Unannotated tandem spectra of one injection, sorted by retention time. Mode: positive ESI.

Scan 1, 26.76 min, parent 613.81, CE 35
486.0875 <70%>
567.7320 <100%>
595.0275 <75%>
596.1213 <57%>

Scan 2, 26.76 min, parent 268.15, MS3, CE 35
212.0740 <100%>
252.0105 <5%>

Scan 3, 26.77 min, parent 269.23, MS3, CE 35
157.0175 <4%>
212.0896 <62%>
213.1574 <100%>
253.0756 <9%>

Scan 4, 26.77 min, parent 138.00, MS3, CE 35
110.1449 <100%>

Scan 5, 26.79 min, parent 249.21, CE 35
106.8548 <32%>
114.9691 <13%>
116.8875 <97%>
175.1721 <82%>
193.1703 <87%>
230.9094 <100%>

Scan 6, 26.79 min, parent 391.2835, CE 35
148.9450 <100%>
149.9734 <16%>
166.1338 <5%>
242.8962 <5%>
279.0847 <31%>
279.9305 <36%>
284.2627 <5%>
318.1883 <12%>
356.4267 <5%>
369.8067 <8%>

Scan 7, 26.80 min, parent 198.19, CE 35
80.9978 <7%>
82.9264 <64%>
84.1211 <11%>
86.0958 <28%>
97.0641 <100%>
107.0324 <33%>
121.0114 <83%>
124.9925 <55%>
128.1449 <39%>
156.9498 <22%>
180.1003 <58%>

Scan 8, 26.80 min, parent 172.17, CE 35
129.9404 <17%>
130.9063 <100%>
153.9924 <23%>
155.0805 <14%>

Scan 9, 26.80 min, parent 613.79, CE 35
435.0797 <100%>
494.6008 <67%>
515.0591 <39%>
576.9460 <64%>

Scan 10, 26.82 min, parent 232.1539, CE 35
84.9438 <37%>
172.9478 <100%>
191.0771 <9%>

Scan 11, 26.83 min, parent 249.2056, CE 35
114.9329 <27%>
116.8453 <21%>
173.0669 <100%>
174.8867 <11%>
217.0616 <5%>
231.1318 <11%>

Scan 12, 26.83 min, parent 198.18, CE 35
67.0680 <22%>
78.9569 <22%>
81.0653 <52%>
83.0256 <84%>
85.0126 <10%>
85.8793 <7%>
93.0831 <23%>
94.9837 <50%>
96.9040 <100%>
99.9896 <34%>
107.0553 <52%>
109.0503 <10%>
111.0583 <44%>
120.1274 <7%>
121.1450 <92%>
125.1482 <25%>
128.9464 <9%>
137.1376 <13%>
156.9783 <36%>
162.8242 <28%>
169.0682 <7%>
180.1300 <65%>

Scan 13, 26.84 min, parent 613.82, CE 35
246.1131 <21%>
433.2039 <12%>
483.0042 <23%>
515.3222 <100%>
523.9526 <39%>
533.7173 <20%>
561.0605 <75%>
577.6718 <59%>
581.4953 <12%>

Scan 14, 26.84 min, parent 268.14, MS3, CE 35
212.1184 <100%>
252.1637 <5%>

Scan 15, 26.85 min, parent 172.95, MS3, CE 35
84.9411 <100%>
154.7861 <8%>

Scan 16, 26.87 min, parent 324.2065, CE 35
268.1818 <100%>

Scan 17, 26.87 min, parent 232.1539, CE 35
84.9369 <32%>
172.9511 <100%>
190.9996 <5%>

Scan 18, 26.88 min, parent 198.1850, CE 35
69.0514 <33%>
71.0402 <19%>
81.0912 <27%>
83.0389 <100%>
85.0448 <22%>
93.0105 <36%>
96.9837 <74%>
99.9538 <40%>
106.8675 <48%>
110.8445 <24%>
114.1034 <38%>
121.0271 <66%>
125.1324 <7%>
128.1696 <26%>
134.8283 <9%>
140.0766 <13%>
142.1561 <18%>
151.8836 <8%>
175.0810 <9%>
180.0681 <44%>
181.0233 <24%>
182.0850 <12%>

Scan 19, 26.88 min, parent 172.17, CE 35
66.2662 <8%>
112.7693 <35%>
116.1305 <6%>
125.8615 <6%>
130.7989 <91%>
148.8739 <17%>
154.5520 <100%>

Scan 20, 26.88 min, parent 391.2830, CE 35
149.0433 <100%>
166.9044 <73%>
260.1284 <35%>
278.9075 <33%>
348.9111 <16%>

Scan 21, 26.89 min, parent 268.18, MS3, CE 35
212.0417 <100%>
252.1305 <5%>

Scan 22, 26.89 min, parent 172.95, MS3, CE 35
84.8685 <100%>
154.8689 <6%>

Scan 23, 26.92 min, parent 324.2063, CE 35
268.1550 <100%>

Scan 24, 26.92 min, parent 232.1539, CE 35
84.9625 <45%>
173.0057 <100%>
191.0222 <8%>

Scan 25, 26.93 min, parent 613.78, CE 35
398.2323 <57%>
452.5285 <73%>
547.9996 <100%>
566.2549 <44%>
594.8231 <24%>
595.8026 <87%>

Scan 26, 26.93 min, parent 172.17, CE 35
126.0210 <15%>
131.0293 <100%>
153.9299 <29%>

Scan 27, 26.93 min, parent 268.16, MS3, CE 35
212.1190 <100%>
252.2012 <6%>

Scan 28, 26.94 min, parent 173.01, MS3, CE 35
84.9314 <100%>
154.9019 <9%>

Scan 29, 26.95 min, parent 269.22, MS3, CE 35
212.1181 <41%>
213.1684 <100%>
253.0151 <10%>

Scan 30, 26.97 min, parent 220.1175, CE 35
89.9712 <24%>
174.1688 <5%>
184.1050 <25%>
202.1291 <100%>

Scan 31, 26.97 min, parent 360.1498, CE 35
150.0578 <6%>
246.2504 <8%>
262.2337 <100%>
314.0824 <8%>
324.9301 <12%>
332.2137 <5%>
342.3248 <27%>
343.1234 <22%>

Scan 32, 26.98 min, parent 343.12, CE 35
116.0245 <10%>
162.9642 <24%>
227.9323 <96%>
297.3048 <13%>
324.9562 <100%>

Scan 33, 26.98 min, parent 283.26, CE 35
135.0581 <7%>
149.1473 <5%>
162.9627 <6%>
169.1866 <13%>
183.0886 <7%>
191.0548 <8%>
237.2590 <9%>
247.3068 <40%>
250.0499 <6%>
265.2925 <100%>

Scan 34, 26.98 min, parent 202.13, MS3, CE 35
115.9301 <19%>
141.9905 <14%>
166.0514 <10%>
174.1042 <14%>
183.9861 <100%>

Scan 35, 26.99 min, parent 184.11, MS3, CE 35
72.9552 <19%>
94.9735 <8%>
123.9539 <24%>
141.9798 <100%>
156.1630 <13%>
166.1224 <34%>

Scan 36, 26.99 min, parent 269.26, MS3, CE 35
211.9990 <14%>
213.0899 <100%>
253.2489 <8%>

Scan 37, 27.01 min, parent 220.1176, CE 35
89.8646 <23%>
184.0058 <26%>
202.0643 <100%>

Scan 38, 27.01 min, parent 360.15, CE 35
262.2034 <100%>
282.8761 <6%>
324.6840 <7%>
342.9765 <75%>

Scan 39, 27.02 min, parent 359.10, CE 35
261.1935 <100%>
282.0490 <5%>
327.8445 <4%>
341.1578 <14%>

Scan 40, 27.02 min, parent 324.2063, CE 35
212.0600 <4%>
268.1446 <24%>
269.1984 <100%>

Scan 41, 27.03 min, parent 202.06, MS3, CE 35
97.7906 <7%>
99.9361 <6%>
116.0441 <6%>
141.9459 <9%>
155.9879 <7%>
166.1196 <7%>
174.1347 <20%>
184.0775 <100%>

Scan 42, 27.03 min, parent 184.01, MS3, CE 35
86.1011 <6%>
112.8712 <4%>
123.9349 <14%>
141.9176 <100%>
156.2146 <17%>
166.1297 <29%>

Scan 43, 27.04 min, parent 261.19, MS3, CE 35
84.8447 <10%>
87.8983 <14%>
101.8924 <6%>
114.0817 <8%>
130.0502 <7%>
131.9415 <9%>
159.0932 <48%>
175.0943 <15%>
184.1602 <50%>
231.2429 <7%>
243.0311 <100%>

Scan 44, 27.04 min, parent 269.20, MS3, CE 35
212.0544 <28%>
213.1457 <100%>
253.0340 <10%>

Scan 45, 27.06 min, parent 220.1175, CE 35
89.9408 <17%>
174.0547 <4%>
184.1010 <25%>
202.0272 <100%>

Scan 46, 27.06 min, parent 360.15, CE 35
235.0580 <4%>
262.1037 <100%>
289.3417 <14%>
293.2876 <5%>
342.8435 <50%>

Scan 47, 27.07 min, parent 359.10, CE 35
261.1560 <100%>
341.1400 <9%>
347.3944 <5%>

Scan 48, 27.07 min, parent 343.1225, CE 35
145.1230 <9%>
214.1812 <11%>
228.0541 <30%>
231.1927 <12%>
259.0763 <7%>
265.3293 <10%>
271.0164 <5%>
278.9239 <10%>
288.9169 <16%>
297.2224 <18%>
301.7371 <12%>
314.3063 <9%>
325.1095 <100%>
326.1332 <33%>

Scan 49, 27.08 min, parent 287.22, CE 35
125.0795 <67%>
182.8435 <37%>
183.9529 <26%>
186.9633 <12%>
188.9860 <17%>
199.2327 <45%>
210.9114 <22%>
222.9086 <26%>
224.9734 <45%>
226.9345 <14%>
228.8846 <30%>
243.8007 <25%>
244.9210 <14%>
246.0164 <28%>
269.1465 <100%>
270.0012 <8%>

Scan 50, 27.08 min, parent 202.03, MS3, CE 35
115.9760 <13%>
124.0519 <6%>
141.8324 <11%>
174.0785 <13%>
183.9931 <100%>

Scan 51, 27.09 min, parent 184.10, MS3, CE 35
84.8403 <5%>
86.0804 <6%>
111.9396 <6%>
112.8518 <5%>
123.9581 <34%>
141.8737 <100%>
156.2212 <5%>
166.0237 <50%>

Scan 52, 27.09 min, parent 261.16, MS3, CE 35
114.0252 <8%>
130.0061 <7%>
132.1099 <8%>
141.9913 <7%>
159.0077 <9%>
175.1224 <6%>
184.0618 <22%>
231.1516 <4%>
243.1276 <100%>

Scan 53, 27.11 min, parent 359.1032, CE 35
261.1912 <100%>
282.0171 <6%>
341.1670 <11%>

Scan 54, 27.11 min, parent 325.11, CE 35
268.2013 <58%>
269.2529 <100%>
288.8427 <13%>

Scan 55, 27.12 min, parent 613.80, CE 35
264.6629 <48%>
494.3596 <72%>
581.7913 <100%>
584.6288 <55%>

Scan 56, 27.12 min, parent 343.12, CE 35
278.6990 <23%>
289.3378 <9%>
325.0712 <100%>
326.0201 <88%>

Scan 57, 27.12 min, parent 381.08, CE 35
283.3458 <82%>
318.1649 <20%>
323.8183 <38%>
339.9698 <100%>

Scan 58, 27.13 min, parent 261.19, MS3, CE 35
130.0026 <7%>
158.9932 <20%>
174.9593 <10%>
184.0534 <27%>
243.1404 <100%>

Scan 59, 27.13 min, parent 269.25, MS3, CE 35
212.1840 <17%>
213.1495 <100%>

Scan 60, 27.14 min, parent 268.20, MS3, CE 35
212.1125 <100%>
213.1077 <9%>
252.3526 <5%>

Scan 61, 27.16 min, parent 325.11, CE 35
268.2690 <65%>
269.2471 <100%>
271.0099 <5%>
288.9452 <8%>

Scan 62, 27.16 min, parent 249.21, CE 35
114.9050 <25%>
172.9947 <100%>
174.8687 <11%>
221.1290 <4%>
230.9505 <20%>

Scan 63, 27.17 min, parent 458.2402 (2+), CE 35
203.1294 <25%>
225.1222 <6%>
242.1380 <7%>
391.7050 <7%>
393.3820 <4%>
397.0364 <6%>
401.9627 <6%>
406.2505 <19%>
413.4603 <4%>
418.7786 <5%>
449.4525 <27%>
472.4035 <4%>
674.3734 <31%>
675.4279 <16%>
696.5193 <4%>
713.4716 <100%>
714.5225 <18%>
802.4204 <7%>

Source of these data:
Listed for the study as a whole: food metagenome, blank sample
Acquired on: LTQ-FT (Thermo Fisher Scientific)
Sample: organism: food metagenome; food: Liquid milk
Project: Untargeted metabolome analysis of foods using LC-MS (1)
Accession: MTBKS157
